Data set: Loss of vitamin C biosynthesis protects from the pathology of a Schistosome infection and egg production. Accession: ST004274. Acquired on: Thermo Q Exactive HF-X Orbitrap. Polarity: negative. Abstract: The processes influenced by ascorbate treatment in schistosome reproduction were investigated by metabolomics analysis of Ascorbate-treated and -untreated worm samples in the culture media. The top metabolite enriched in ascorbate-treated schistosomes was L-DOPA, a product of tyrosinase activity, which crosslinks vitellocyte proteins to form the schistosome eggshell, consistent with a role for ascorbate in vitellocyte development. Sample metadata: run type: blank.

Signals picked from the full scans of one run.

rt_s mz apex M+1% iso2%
697 76.970 2.1e5 - -
697 270.889 1.9e5 - -
697 147.030 9.9e4 - -
697 155.037 8.0e4 - -
697 116.925 5.7e4 - -
697 299.027 5.0e4 - -
698 136.892 3.3e5 - -
698 216.854 1.4e5 - -
698 176.895 1.4e5 - -
698 99.926 1.3e5 - -
698 187.001 5.0e4 - -
699 194.856 1.7e5 - -
699 255.241 1.2e5 - -
699 116.905 8.9e4 - -
699 141.048 8.2e4 - -
699 96.977 6.3e4 - -
699 129.039 5.0e4 - -
699 87.047 4.8e4 - -
701 116.952 1.1e5 - -
701 137.892 5.5e4 - -
701 204.913 5.4e4 - -
702 114.934 3.3e5 - -
702 196.910 2.3e5 - -
702 255.226 1.6e5 - -
702 305.023 6.5e4 - -
702 237.092 4.9e4 - -
703 117.929 8.1e5 - -
703 99.009 1.2e5 - -
704 196.903 3.6e5 - -
704 165.023 2.9e5 - -
704 176.895 1.4e5 - -
704 165.026 8.6e4 - -
704 250.145 6.5e4 - -
704 294.831 5.9e4 - -
704 163.051 4.9e4 - -
705 156.991 1.8e6 - -
705 165.059 4.7e5 - -
705 165.015 2.8e5 - -
705 135.895 1.3e5 - -
705 165.011 6.6e4 - -
